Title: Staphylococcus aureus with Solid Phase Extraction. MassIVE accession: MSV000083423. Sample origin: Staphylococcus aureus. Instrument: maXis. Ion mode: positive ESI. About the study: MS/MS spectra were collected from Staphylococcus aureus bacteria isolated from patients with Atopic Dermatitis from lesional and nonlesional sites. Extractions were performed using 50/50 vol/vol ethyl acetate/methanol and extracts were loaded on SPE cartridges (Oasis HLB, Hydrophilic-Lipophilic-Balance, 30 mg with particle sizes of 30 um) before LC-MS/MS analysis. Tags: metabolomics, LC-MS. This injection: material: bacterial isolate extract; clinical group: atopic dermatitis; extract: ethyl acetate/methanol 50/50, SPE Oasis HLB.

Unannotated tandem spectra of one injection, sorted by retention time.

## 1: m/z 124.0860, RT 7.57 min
115.966	3
124.086	100

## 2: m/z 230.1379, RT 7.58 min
172.083	6
200.967	19
230.137	100

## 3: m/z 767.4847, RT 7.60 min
117.965	9
198.976	94
216.991	19
287.185	15
369.330	10
375.260	6
447.003	16
451.220	12
452.838	8
475.150	6
475.236	9
593.554	6
594.567	7
767.480	100

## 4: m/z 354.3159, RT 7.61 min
95.087	15
99.063	14
104.059	14
117.082	10
137.050	5
239.120	12
313.293	10
314.288	4
331.300	100
332.307	21
332.854	13
333.265	7
349.314	11
354.320	63

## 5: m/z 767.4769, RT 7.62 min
175.130	7
198.968	24
199.989	6
389.307	4
423.190	5
438.179	4
475.249	5
489.227	5
493.296	7
503.287	4
565.512	6
731.337	4
749.455	5
767.480	100

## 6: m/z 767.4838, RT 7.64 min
198.976	69
216.984	9
287.202	11
299.246	10
324.946	8
337.186	10
423.185	7
475.244	12
494.308	9
497.212	8
497.246	8
695.434	10
763.435	10
767.488	100

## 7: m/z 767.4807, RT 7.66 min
176.994	4
198.972	16
216.997	10
237.152	4
238.998	8
257.008	7
299.261	6
308.118	5
315.228	5
423.192	14
451.218	5
475.219	4
594.555	10
767.480	100

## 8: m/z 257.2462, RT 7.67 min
95.083	22
103.074	16
145.127	18
257.242	100

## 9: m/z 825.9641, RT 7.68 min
198.939	23
244.944	19
246.913	24
263.909	21
304.959	19
317.933	22
559.917	18
644.910	18
673.967	19
767.480	59
767.525	26
768.437	26
768.494	30
825.971	100

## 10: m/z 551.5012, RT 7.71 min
80.949	3
95.083	4
109.100	12
111.113	4
133.084	6
193.079	3
236.248	3
255.177	7
293.266	7
355.070	2
371.001	3
381.285	4
549.316	4
551.502	100

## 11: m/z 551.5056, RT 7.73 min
95.084	16
111.117	6
121.096	5
123.029	4
137.132	4
157.083	7
195.101	5
309.271	5
369.063	4
399.230	4
424.910	5
438.194	2
549.231	5
551.504	100

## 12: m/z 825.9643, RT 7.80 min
176.037	32
198.976	88
245.014	23
245.891	26
254.916	20
315.233	20
357.903	24
466.952	21
469.069	21
469.920	24
512.152	20
767.498	27
797.401	22
825.967	100

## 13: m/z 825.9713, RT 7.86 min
227.928	12
263.896	17
321.947	12
337.894	12
411.932	12
469.916	21
488.466	15
581.946	19
661.873	14
692.826	13
694.453	14
767.464	17
797.416	12
825.968	100

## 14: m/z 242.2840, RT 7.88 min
185.890	13
242.286	100

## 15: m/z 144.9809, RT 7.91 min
103.953	3
121.929	5
121.965	100
131.960	16
144.979	61

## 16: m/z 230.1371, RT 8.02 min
128.965	20
172.089	18
184.896	23
189.107	13
230.139	100

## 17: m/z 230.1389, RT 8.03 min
158.967	19
211.133	12
212.228	11
230.139	100

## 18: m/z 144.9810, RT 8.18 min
106.680	3
121.967	100
124.517	4
131.963	12
144.980	85

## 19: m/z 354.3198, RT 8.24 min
99.064	21
107.966	12
123.111	20
149.101	17
284.812	13
303.233	18
313.287	14
331.087	16
331.300	100
332.310	19
349.307	18
351.271	12
352.380	15
354.319	92

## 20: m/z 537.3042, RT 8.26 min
109.097	10
157.010	13
277.106	4
282.270	15
363.128	6
363.194	5
371.794	7
398.076	6
479.360	11
517.335	11
520.517	5
534.432	5
535.246	8
537.310	100

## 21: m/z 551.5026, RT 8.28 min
81.066	5
95.087	13
97.095	6
112.129	6
123.108	6
175.127	5
226.215	4
269.140	3
298.350	2
433.424	6
534.972	4
549.646	2
551.504	100

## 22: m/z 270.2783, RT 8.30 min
269.131	3
270.276	100

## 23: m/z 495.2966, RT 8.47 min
256.258	4
267.984	10
493.280	7
493.347	8
493.384	7
495.298	100

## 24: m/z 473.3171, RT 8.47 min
205.084	11
211.008	12
249.067	62
250.069	14
254.829	8
305.122	36
361.195	43
362.214	14
413.179	16
417.199	17
417.259	51
418.222	10
418.258	11
473.315	100

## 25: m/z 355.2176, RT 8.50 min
89.941	12
107.950	8
202.075	8
231.103	9
247.135	9
254.069	12
278.139	10
287.183	21
289.175	12
311.308	9
314.137	10
314.186	100
315.189	8
316.193	21

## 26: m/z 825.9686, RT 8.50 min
198.988	28
243.929	21
245.901	22
266.805	22
269.958	30
377.193	32
540.008	22
676.990	18
693.944	26
695.952	19
767.495	62
781.417	18
808.421	22
825.966	100

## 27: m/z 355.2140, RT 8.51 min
130.952	10
227.124	7
245.139	8
287.155	16
287.182	19
289.173	14
314.135	14
314.191	100
315.186	14
316.178	16
337.151	11

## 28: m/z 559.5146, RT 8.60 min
82.978	4
257.224	8
285.168	4
329.691	7
330.188	7
352.794	8
433.233	10
493.389	11
515.315	5
556.553	6
559.517	100

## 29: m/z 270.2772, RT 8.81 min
97.101	6
270.281	100

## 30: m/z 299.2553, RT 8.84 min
85.103	14
89.059	16
95.085	33
97.103	10
167.139	18
222.235	4
256.268	11
257.237	8
258.250	11
282.301	11
283.156	7
299.252	100

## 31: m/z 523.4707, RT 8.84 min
95.085	49
138.132	92
143.143	87
159.116	100
207.203	69
454.146	28
484.012	31

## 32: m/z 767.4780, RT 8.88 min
176.979	6
198.974	37
200.978	7
203.104	7
215.162	7
216.993	7
239.010	9
293.130	8
343.234	6
465.230	7
537.474	17
579.523	11
765.406	7
767.485	100

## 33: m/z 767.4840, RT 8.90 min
99.080	9
102.072	13
131.024	8
198.971	28
203.132	8
233.183	9
299.261	11
423.197	9
485.305	10
523.358	10
537.487	8
593.554	7
731.381	8
767.479	100

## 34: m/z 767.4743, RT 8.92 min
113.091	5
175.101	5
198.975	23
216.986	13
233.171	15
239.000	5
408.215	8
498.221	7
507.253	6
537.477	9
538.499	5
571.431	9
693.417	6
767.482	100

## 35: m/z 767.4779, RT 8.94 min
182.978	21
197.015	16
198.973	100
267.093	23
270.179	13
287.189	17
369.288	19
478.203	17
493.284	16
537.498	20
593.545	19
635.085	13
681.368	13
765.388	16

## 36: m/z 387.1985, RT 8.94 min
80.947	23
148.061	35
159.987	19
307.083	12
326.023	16
339.868	7
341.195	20
344.216	10
385.226	17
385.257	41
385.289	16
387.198	100

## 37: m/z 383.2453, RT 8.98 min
107.952	8
221.095	8
245.119	9
273.158	15
315.209	24
316.217	7
317.210	9
342.160	12
342.221	100
343.224	25
344.218	28
345.214	9
381.272	9
383.240	9

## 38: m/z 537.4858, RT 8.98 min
95.084	16
147.118	10
163.124	9
238.149	9
239.083	10
281.296	12
282.285	47
299.247	8
300.319	10
307.113	9
362.283	10
365.168	13
374.134	12
537.486	100

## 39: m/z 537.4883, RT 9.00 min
95.078	7
97.100	10
109.046	6
110.098	13
123.033	10
123.116	8
139.152	8
282.279	29
299.305	6
303.114	6
363.163	7
403.299	8
534.549	8
537.489	100

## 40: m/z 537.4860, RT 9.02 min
85.104	7
95.082	7
97.093	4
152.148	7
195.094	7
282.272	16
283.278	12
284.283	5
369.798	7
381.815	4
517.802	4
535.272	4
535.598	4
537.490	100

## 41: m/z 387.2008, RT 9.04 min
181.085	19
234.111	22
297.108	19
327.243	14
341.186	21
342.182	13
385.154	16
385.252	100
387.195	34

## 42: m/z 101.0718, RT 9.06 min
100.080	15
100.113	28
101.072	100
101.126	5

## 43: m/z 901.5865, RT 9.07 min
313.263	2
347.089	3
405.137	6
556.491	2
632.335	2
645.347	7
646.354	7
647.331	3
659.357	10
660.364	4
673.381	2
731.481	7
732.494	3
901.587	100

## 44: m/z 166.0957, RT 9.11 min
125.082	2
166.096	100

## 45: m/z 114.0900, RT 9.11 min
114.025	28
114.089	100

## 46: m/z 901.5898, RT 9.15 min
195.001	11
299.276	7
313.280	5
347.081	5
405.140	6
551.501	10
568.914	5
631.335	5
645.337	11
646.345	12
659.359	13
731.503	13
732.480	8
901.583	100

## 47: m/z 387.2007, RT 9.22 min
100.113	11
123.079	25
241.105	23
329.159	9
341.146	9
342.774	15
343.865	4
385.251	15
385.326	15
387.196	100

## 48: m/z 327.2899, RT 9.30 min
81.071	6
95.087	10
98.098	7
98.999	4
117.091	7
135.113	6
179.176	6
191.142	6
240.051	8
268.034	3
283.177	5
325.131	5
325.239	10
327.290	100

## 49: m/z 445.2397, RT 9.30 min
149.025	20
223.064	14
225.040	22
399.222	51
445.246	100

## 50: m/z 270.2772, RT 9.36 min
230.138	13
251.128	12
270.275	100

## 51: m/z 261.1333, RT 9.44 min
177.124	19
194.903	10
204.182	21
261.130	100

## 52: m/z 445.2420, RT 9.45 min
124.084	12
225.008	6
244.992	10
399.238	12
443.290	6
445.239	100

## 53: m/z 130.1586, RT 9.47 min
98.032	15
121.970	14
130.159	100

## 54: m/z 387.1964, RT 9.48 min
218.109	18
235.098	11
237.142	11
254.953	21
277.141	21
284.139	20
338.335	13
341.203	3
368.249	10
384.966	14
385.255	13
387.194	100

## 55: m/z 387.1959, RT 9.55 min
109.081	13
321.940	9
339.257	17
346.032	14
385.249	51
385.297	14
387.199	100

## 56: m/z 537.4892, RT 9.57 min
97.099	13
109.101	14
171.062	9
230.896	9
239.237	13
251.130	12
281.267	10
282.253	11
282.276	11
312.290	10
320.182	11
476.976	9
489.808	10
537.493	100

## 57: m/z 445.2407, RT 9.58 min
113.124	11
197.083	12
212.985	5
329.164	11
357.176	9
399.248	7
400.242	17
408.155	8
429.082	7
443.295	19
445.239	100

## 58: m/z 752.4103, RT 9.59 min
299.030	4
315.052	5
333.077	4
487.182	4
489.176	4
579.528	7
693.352	9
694.360	5
696.346	5
709.381	100
710.382	42
711.379	43
712.383	19
713.380	4

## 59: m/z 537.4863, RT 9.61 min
95.089	9
97.107	9
109.099	16
123.115	8
125.074	11
177.128	8
281.100	10
281.303	18
282.270	7
402.857	8
453.971	5
497.131	6
504.116	5
537.482	100

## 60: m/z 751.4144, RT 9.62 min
198.974	3
331.145	7
487.180	3
579.527	6
637.283	4
693.341	11
695.350	5
709.278	3
709.379	100
710.286	3
710.386	54
711.386	49
712.386	16
747.494	3
